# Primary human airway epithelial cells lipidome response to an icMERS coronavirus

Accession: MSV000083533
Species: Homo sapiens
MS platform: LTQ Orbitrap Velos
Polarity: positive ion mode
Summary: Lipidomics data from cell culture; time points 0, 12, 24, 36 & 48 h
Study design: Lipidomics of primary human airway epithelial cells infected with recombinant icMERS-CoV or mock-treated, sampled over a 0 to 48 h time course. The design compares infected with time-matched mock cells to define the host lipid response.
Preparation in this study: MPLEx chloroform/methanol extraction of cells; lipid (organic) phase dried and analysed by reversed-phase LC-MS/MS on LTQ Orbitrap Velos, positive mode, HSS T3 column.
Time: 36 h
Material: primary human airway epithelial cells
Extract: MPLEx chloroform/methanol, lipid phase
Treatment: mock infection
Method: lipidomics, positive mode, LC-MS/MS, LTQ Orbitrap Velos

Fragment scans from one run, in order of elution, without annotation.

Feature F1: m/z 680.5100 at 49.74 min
strong (>30%): 184.0734
medium (5-30%): 186.0778 185.0771

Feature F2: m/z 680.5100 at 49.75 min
strong (>30%): 185.0630 184.0703
medium (5-30%): 186.0782
weak (<5%): 662.7110 445.3924

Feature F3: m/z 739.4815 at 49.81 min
strong (>30%): 603.6307 457.2572 303.2393 265.2173 184.0264
medium (5-30%): 721.5898 680.5698 475.3721 419.3128 401.2493 321.2671 285.3095 210.9701 155.0095

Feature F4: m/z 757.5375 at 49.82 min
strong (>30%): 339.2896 184.0734
medium (5-30%): 265.2514 195.0028 185.0766 155.0105
weak (<5%): 563.5098 529.5120 193.1017 186.0764 117.0701 109.1017 98.9850 95.0858

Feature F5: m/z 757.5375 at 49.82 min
strong (>30%): 739.6317 339.3141
medium (5-30%): 683.6636 503.2332 419.4055 281.0671 184.0482
weak (<5%): 740.5861 699.6289 698.6041 697.7224 585.5411 563.5656 265.2887

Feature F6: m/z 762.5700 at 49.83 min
strong (>30%): 704.6649 621.7255 577.6069 184.0767
medium (5-30%): 745.6644 744.7267 576.6290 575.7179 496.5686 186.0126 185.0091
weak (<5%): 703.6912 702.7401 283.2186

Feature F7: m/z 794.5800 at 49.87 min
strong (>30%): 184.0734
medium (5-30%): 532.5760 449.9221
weak (<5%): 691.8843 691.7742 536.4982 495.3124 271.1161

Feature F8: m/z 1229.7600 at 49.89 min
strong (>30%): 1212.3464 1187.2632 1014.6155 938.9580 705.4225 678.5522 574.1978 500.3457
medium (5-30%): 1169.9773 1088.0498 913.7733 793.6295 459.4995 400.3513

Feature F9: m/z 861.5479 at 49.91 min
strong (>30%): 843.6874 730.6813 601.5059 537.6755 536.5612 519.5713
medium (5-30%): 844.7632 729.5532 699.0745 676.6633 619.5697 575.5629 507.5778 497.2512

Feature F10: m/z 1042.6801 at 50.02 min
strong (>30%): 1024.7871 880.6676 556.5975
medium (5-30%): 862.8096 718.7261 538.6566 537.6814
weak (<5%): 1025.6992 1006.8618 729.7797 700.6747 557.6689 519.7756 498.5157

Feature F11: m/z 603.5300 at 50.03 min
strong (>30%): 585.6467 321.3340 265.2788
medium (5-30%): 586.5352 547.5704 529.7082 502.5075 346.3844 341.3499 340.4164 339.3400 266.2261 247.2526 149.1143

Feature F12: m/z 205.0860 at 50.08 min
strong (>30%): 187.2374 149.0721 135.1592
medium (5-30%): 159.0864 109.0946
weak (<5%): 200.1571 137.0759 134.1155 117.0993

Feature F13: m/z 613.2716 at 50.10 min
strong (>30%): 596.2056 239.1655
medium (5-30%): 594.8345 339.9196
weak (<5%): 358.1344 357.1198 356.1573

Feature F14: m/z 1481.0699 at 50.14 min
strong (>30%): 1310.7400 1280.0341 682.5302
medium (5-30%): 1430.6923 1427.4364 1422.1783 1405.6008 1209.1963 1145.2554 1107.0824 943.0468 757.7263 703.7318 321.1041

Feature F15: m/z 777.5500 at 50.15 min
strong (>30%): 759.6615 340.3124 339.2709 184.0206
medium (5-30%): 760.6466 759.0435 741.6935 719.5961 718.6405 679.7837 592.5424 523.4596 341.3566 184.9832

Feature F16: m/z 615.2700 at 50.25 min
strong (>30%): 598.3090 239.2914
medium (5-30%): 597.7078 596.7130 342.0372 241.2898 240.1643
weak (<5%): 461.2657 415.3833 359.3055 358.3229 341.1052 340.0180 333.3420

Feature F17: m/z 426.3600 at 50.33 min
strong (>30%): 408.4614 380.4282 137.0217 107.0384
medium (5-30%): 409.3940 398.4401 370.3048 368.4442 366.3486 170.1758 136.0501 134.9883 124.0626 119.0735

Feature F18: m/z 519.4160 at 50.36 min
strong (>30%): 501.4894 265.2304 264.2719
medium (5-30%): 503.1962 502.4180 483.4864 463.5106 461.4050 311.2506 273.2698 272.3059
weak (<5%): 473.7100 459.5165 379.2800

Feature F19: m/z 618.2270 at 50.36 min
strong (>30%): 618.2272 339.2893
weak (<5%): 615.1782 439.8810 431.2049 423.2134 311.2578 296.7285 205.7972 147.9926 122.1256 106.9065 100.9414 95.0859

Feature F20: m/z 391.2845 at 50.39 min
strong (>30%): 279.1271 148.9995 113.0686
medium (5-30%): 373.3575 261.0732 166.9643 71.0631
weak (<5%): 259.7260

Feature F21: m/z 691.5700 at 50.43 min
strong (>30%): 184.0735
medium (5-30%): 186.0778 185.0772
weak (<5%): 124.9999

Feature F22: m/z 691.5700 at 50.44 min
strong (>30%): 185.0581 184.0759
medium (5-30%): 673.6418 186.0531
weak (<5%): 672.6715

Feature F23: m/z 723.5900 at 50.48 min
strong (>30%): 184.0735
medium (5-30%): 186.0778 185.0771
weak (<5%): 540.4747 124.9998

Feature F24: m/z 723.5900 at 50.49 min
strong (>30%): 183.9991
medium (5-30%): 705.6425 664.5764 186.0053 184.9993
weak (<5%): 706.5967 704.6179

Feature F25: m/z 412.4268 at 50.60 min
strong (>30%): 394.4018 301.1408
medium (5-30%): 387.8386 353.2192 298.3115 296.0454 233.2843 204.9917 184.0706 113.0236

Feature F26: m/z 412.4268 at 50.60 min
strong (>30%): 395.4161 394.4424
medium (5-30%): 370.4117 366.3814 353.2926 301.2315
weak (<5%): 357.2996 354.7121 335.3385 325.3028 313.2385 298.3394 218.2053 109.1487

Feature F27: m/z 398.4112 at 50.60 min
strong (>30%): 380.3891 370.4048
medium (5-30%): 368.3906 338.3725 336.7000 328.2192 306.6760 198.7676 166.8020 136.1372

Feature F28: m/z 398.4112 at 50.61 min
strong (>30%): 381.4068 380.3898 370.4479 299.1541
medium (5-30%): 368.3814 363.4063 352.3835 300.3235 199.0929
weak (<5%): 367.6940 362.3376 298.3312 296.2805 244.2560

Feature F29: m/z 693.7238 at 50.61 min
strong (>30%): 354.3733 184.0735
medium (5-30%): 340.3588 187.0817 186.0780 185.0770

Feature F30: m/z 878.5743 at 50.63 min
strong (>30%): 861.7242 860.6859 758.6084 339.3214
medium (5-30%): 845.8606 839.8041 802.7142 781.5082 772.8740 725.2169 679.5352 618.7336 612.7698 473.8483

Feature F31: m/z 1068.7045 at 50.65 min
strong (>30%): 906.7549 582.6282
medium (5-30%): 1050.8311 744.7382 564.6935
weak (<5%): 1068.7192 907.5867 905.8541 583.3336 580.8602

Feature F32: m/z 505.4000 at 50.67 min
strong (>30%): 487.5669
medium (5-30%): 497.5064 488.7028 473.4327 469.4426 460.3816 449.4001 448.4023 447.4325 445.4713 347.3568 283.1349 221.1096 193.0045

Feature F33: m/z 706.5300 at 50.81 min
strong (>30%): 184.0735
medium (5-30%): 186.0780 185.0772
weak (<5%): 125.0000

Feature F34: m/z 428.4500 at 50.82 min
strong (>30%): 270.2090 269.1909
medium (5-30%): 341.0886 318.9629 316.3524 288.2598 287.2800 201.1413 130.0388 129.0294
weak (<5%): 411.3833 354.3841 111.0698

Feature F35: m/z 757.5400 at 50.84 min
strong (>30%): 739.6793 339.3416
medium (5-30%): 698.7836 683.6570 503.2437 429.3088 419.4001 281.1459 265.3306 184.1272
weak (<5%): 740.6984 616.7146 186.0986 185.1753

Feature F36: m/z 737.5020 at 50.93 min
strong (>30%): 719.5599 552.6797 184.0252
medium (5-30%): 720.4921 718.7083 701.6439 679.7162 678.6530 677.6281 661.5477 596.6688 551.7830 499.3255 185.1147

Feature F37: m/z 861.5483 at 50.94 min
strong (>30%): 284.0230 283.0194 184.0737
medium (5-30%): 820.4661 579.5266 542.5744 464.8997 285.0239 265.2721 264.2688 253.2704
weak (<5%): 561.6517 263.8386 113.1433

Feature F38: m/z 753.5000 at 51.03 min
strong (>30%): 694.4480 570.4581 184.0734 146.9818
medium (5-30%): 693.4437 569.4581 548.4763 547.4702 185.0773
weak (<5%): 677.8783 596.7223 407.2963 227.1991 182.2044

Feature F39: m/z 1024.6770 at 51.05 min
strong (>30%): 1006.8540 520.6002
medium (5-30%): 862.8501 844.7893 700.7164 682.6757 538.6343
weak (<5%): 857.7461 671.3402 537.9083 536.7747 518.8065 399.4303 264.2800

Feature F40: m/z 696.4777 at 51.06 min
strong (>30%): 640.3837 584.3214 528.2590 527.2565
medium (5-30%): 648.4257 592.3626 583.3182 537.3104 536.3026 510.2481 481.2448 480.2386 460.2706 404.2073

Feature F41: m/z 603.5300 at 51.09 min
strong (>30%): 321.2850 314.2851 265.2311
medium (5-30%): 585.6819 529.6402 343.3725 342.3396 341.3488 315.2875 313.2946 303.2949 247.2593 149.1239
weak (<5%): 547.5181

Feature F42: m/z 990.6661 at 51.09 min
strong (>30%): 583.3267 527.2643 471.2014 219.1743
medium (5-30%): 731.4192 695.4520 675.3585 639.3895 619.3032 563.2273 323.1484 205.1225
weak (<5%): 787.4795 637.2625

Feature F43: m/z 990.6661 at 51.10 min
strong (>30%): 749.4319 693.4222 637.2495
medium (5-30%): 805.5280 748.8132 692.7087 583.4141 527.4000 471.2538
weak (<5%): 747.8510 731.5997 695.5261 675.4623 563.3800

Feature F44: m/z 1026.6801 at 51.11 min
strong (>30%): 1008.7522
medium (5-30%): 864.6837 846.8704 845.8160 684.6749 683.7975 540.6014 539.4863 522.5880 521.6282 520.6033
weak (<5%): 999.7852 968.6732 538.6492

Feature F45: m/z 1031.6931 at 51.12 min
strong (>30%): 1013.3505 996.7920 950.8861 869.9941 825.0115 811.0876 680.7330 634.7883 604.1562 545.6862 527.6569
medium (5-30%): 987.8405 953.8138 933.7809

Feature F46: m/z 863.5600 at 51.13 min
strong (>30%): 845.6194 732.7681 603.5840 521.6487
medium (5-30%): 846.6799 805.6277 803.6547 731.7789 730.7899 599.3552 581.3794 539.6648 525.3185 520.6938

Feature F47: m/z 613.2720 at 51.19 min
strong (>30%): 596.1946
medium (5-30%): 594.7198 358.1571 357.1289 356.1616 339.9795 239.2031
weak (<5%): 593.8975 355.1393

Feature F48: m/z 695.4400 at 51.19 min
strong (>30%): 583.3184 527.2558
medium (5-30%): 647.4239 591.3600 536.3056 535.2977 509.2461 480.2424 479.2353 471.1928 459.2660 403.2032 363.1720 184.0735

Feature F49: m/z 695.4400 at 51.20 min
strong (>30%): 639.4838
medium (5-30%): 647.5418 583.3972
weak (<5%): 677.5903 661.5173 640.2708 621.4763 565.4283

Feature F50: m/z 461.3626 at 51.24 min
strong (>30%): 307.1844 303.1149 289.0860 155.0851 141.0763
medium (5-30%): 443.3083 321.2078 302.0155 149.0654 113.0988 99.0763
weak (<5%): 97.0823

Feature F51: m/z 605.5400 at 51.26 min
strong (>30%): 322.3143 321.2576 267.1934 266.2317 265.2101
medium (5-30%): 587.5872 549.4523 531.5678 530.5587 493.3339 323.2615 248.2217 247.2258 135.0299

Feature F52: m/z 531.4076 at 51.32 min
strong (>30%): 513.4771 345.2315 291.1973 273.1926
medium (5-30%): 512.8530 475.3132 111.0834
weak (<5%): 363.2946 185.1924 167.1853

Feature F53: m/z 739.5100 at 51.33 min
strong (>30%): 722.4784 721.7828 603.6892 475.4331 303.2294 265.1743
medium (5-30%): 680.5033 679.6663 457.3193 419.3926 401.3825 321.3314 211.0353 154.9358

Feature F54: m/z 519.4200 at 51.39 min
strong (>30%): 501.5688
medium (5-30%): 502.5380 483.6810 473.5561 459.5053 235.2354
weak (<5%): 503.2284 500.7040 463.5101 441.3402 399.4679 325.0916 311.2687 207.1802

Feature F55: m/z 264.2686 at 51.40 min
strong (>30%): 247.2324 246.2205 133.1323
medium (5-30%): 188.2051
weak (<5%): 260.2847 228.9109 152.1712 141.0705 129.1030 109.0062 97.0070

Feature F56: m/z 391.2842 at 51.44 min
strong (>30%): 279.1476 149.0261 113.0972
medium (5-30%): 261.1076 166.9932
weak (<5%): 374.3607

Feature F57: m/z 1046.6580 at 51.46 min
strong (>30%): 885.7616 884.7437

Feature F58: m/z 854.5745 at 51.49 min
strong (>30%): 837.6823 836.6454 819.4307 796.5414 794.7262 783.7812 765.9861 739.8077 724.3932 527.3101 184.1304
medium (5-30%): 594.8331 575.8021 259.1694

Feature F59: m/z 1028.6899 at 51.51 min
strong (>30%): 1010.8536
medium (5-30%): 1011.8477 890.7688 865.7716 786.7314 605.7438 523.5175 522.6348 521.6610 520.5039
weak (<5%): 935.6978 782.2543 549.4141 269.3251

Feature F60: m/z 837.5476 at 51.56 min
strong (>30%): 819.6782 778.7001 706.6022 705.6617
medium (5-30%): 820.6232 802.7513 779.7484 722.6168 707.5089 678.5548 654.6171 652.6465 577.6085 309.3150

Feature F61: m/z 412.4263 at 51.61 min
strong (>30%): 394.4505
medium (5-30%): 395.4449 338.4042
weak (<5%): 366.4031 301.2859

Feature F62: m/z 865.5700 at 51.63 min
strong (>30%): 847.6359
medium (5-30%): 848.8558 807.6044 806.7201 805.7177 750.8477 734.6965 733.6653 689.0205 605.6124 604.8136 583.5530 581.5897 552.6550

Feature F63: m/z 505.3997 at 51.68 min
strong (>30%): 487.4766
medium (5-30%): 463.5504 461.4792 449.2936 447.4192 432.1602 385.4098 380.1050 283.1273 267.2262 265.2804 264.3156 221.1701
weak (<5%): 323.2422

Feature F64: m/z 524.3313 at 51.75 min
strong (>30%): 507.4637 506.5361 429.2888
medium (5-30%): 505.5534 488.3685 325.3017 311.2573 221.1937
weak (<5%): 402.3557 382.3848 351.2729 326.3206 266.3112 195.1653

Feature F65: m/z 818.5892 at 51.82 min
strong (>30%): 801.8721 800.7799 759.6216 633.7141 184.0447
medium (5-30%): 784.9019 782.5669 760.7750 733.6866 653.6257 632.6440 618.6547 513.6649 478.7016

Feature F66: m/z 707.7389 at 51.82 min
strong (>30%): 185.0772 184.0736
medium (5-30%): 354.3734 186.0780
weak (<5%): 340.0051 187.0812 125.0000

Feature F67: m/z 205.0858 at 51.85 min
strong (>30%): 188.1962 149.0305
medium (5-30%): 201.1503 187.1880 185.1287 177.1734 169.1519 162.9973 151.1538 147.0751 145.0816 135.1080
weak (<5%): 95.0592 88.0411

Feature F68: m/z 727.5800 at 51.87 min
strong (>30%): 184.0917
medium (5-30%): 709.7085 668.5653 667.5695 544.6619
weak (<5%): 669.6951 543.6381 184.8996

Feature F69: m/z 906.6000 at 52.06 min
strong (>30%): 888.7396 582.6301 286.9428
medium (5-30%): 889.8208 849.6375 848.6779 830.1035 744.7324 601.6729 429.2090 391.2966 356.0967 355.1165 340.9204

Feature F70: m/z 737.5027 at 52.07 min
strong (>30%): 184.0733
medium (5-30%): 678.4823 661.4272 639.4468 605.3749 554.4923 186.0784 185.0766 120.9795
weak (<5%): 557.7095 533.5995 521.7930 519.1445 118.0717

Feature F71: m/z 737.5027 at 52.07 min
strong (>30%): 719.6543 679.5050 678.5576 596.5056
medium (5-30%): 720.6479 680.2367 661.6240 639.5400 552.5863 454.3776 184.0791
weak (<5%): 703.4771 701.7018 691.6304

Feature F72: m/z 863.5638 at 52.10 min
strong (>30%): 845.6030 732.7073 731.6438 603.6124
medium (5-30%): 846.3816 803.9613 725.5449 581.6116 555.4738 539.4206 525.2808 521.7151 377.4021 286.9963

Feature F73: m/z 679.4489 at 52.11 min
strong (>30%): 662.4427 606.3797 550.3173
medium (5-30%): 605.3771 552.3324 549.3136 496.2694 494.2541 493.2516 184.0737
weak (<5%): 608.3948 495.2667 264.2692 185.0773

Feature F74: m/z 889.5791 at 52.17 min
strong (>30%): 871.6899 758.7555 629.6298
medium (5-30%): 853.4705 831.7367 772.6653 757.9370 647.7311 628.6029 627.6702 607.4565 603.6829 581.4302 570.4359

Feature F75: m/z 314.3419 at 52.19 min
strong (>30%): 296.3513
weak (<5%): 297.1527

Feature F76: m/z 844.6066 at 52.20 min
strong (>30%): 264.2687
medium (5-30%): 520.5083 282.2794 252.2684 184.0734
weak (<5%): 504.5135 502.4983 490.4977

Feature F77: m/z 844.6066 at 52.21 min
strong (>30%): 682.6537 659.6774 520.5637 502.5400 264.2575
medium (5-30%): 826.6366 786.7830 562.3552 504.5973
weak (<5%): 788.5969 759.7386 603.5706 490.5821 265.2333

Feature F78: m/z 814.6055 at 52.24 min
strong (>30%): 629.6394 184.0319
medium (5-30%): 796.6885 756.7416 673.7008 628.7070
weak (<5%): 755.6826 754.7397 740.6471 627.7299 529.6158 185.0739

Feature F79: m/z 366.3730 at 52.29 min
strong (>30%): 348.4180 310.3544 296.2793 282.2983 268.2943 254.3107 240.2601 226.2316 212.1720
medium (5-30%): 349.4285 324.3851 297.1309 198.1922 170.1346

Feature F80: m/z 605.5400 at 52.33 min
strong (>30%): 549.3765
medium (5-30%): 267.2246 266.2437 265.2399
weak (<5%): 587.6398 550.4548 530.6255 348.2904 342.3366 322.3082 321.3204 320.2899 319.3321 264.2231

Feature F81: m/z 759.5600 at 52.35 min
strong (>30%): 184.0735
medium (5-30%): 186.0779 185.0772
weak (<5%): 187.0820 124.9999

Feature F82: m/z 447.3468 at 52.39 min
strong (>30%): 307.2314 289.0827 141.0677
medium (5-30%): 431.1586 99.0571 85.0740
weak (<5%): 429.4243 148.9908

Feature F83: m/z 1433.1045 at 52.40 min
strong (>30%): 913.7247 730.6177 703.6526
medium (5-30%): 913.0854 744.6310
weak (<5%): 914.5835 833.6353 731.5729 717.7478 685.7444

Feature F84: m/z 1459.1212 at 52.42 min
strong (>30%): 939.6487 756.6128 703.6288
medium (5-30%): 770.6805
weak (<5%): 940.6351 717.6669 685.6787

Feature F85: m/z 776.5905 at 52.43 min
strong (>30%): 718.6169 184.0144
medium (5-30%): 758.8339 717.5839 591.7181 577.5381 556.6339
weak (<5%): 759.7803 744.5688 719.5864 593.7163 590.7529

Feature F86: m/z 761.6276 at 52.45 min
strong (>30%): 576.6716 184.0751
medium (5-30%): 744.7614 743.6460 702.5734 620.7891 185.1500
weak (<5%): 703.7009 619.7506 506.1904 496.4409 343.1924 281.2008 186.1567

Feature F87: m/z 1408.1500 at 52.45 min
strong (>30%): 888.7383 887.7703 886.7963 705.6752 704.6853 703.7075
weak (<5%): 719.6726 718.7272 717.7711 706.3026

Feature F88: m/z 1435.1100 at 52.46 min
strong (>30%): 915.6919 914.7070 913.6863 732.6373 731.6436 730.6537 704.6832 703.6917
medium (5-30%): 746.6534 745.6774 744.6957 705.6705
weak (<5%): 1376.2495 718.6915

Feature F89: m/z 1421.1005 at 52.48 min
strong (>30%): 902.7347 901.7356 719.6370 718.6509 704.6910 703.6802
medium (5-30%): 733.7597 732.6602
weak (<5%): 1363.3572 887.7638 886.8892 842.7336 717.8384 686.7075

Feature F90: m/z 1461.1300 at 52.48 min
strong (>30%): 941.7333 940.7395 939.7260 758.6603 757.6689 756.6220 704.6893 703.6435
medium (5-30%): 771.7463 731.6321 730.6539 705.6504
weak (<5%): 772.7272 770.6782

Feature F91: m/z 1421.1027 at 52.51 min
strong (>30%): 901.6595 718.6241 703.6580
medium (5-30%): 732.6492 717.7164
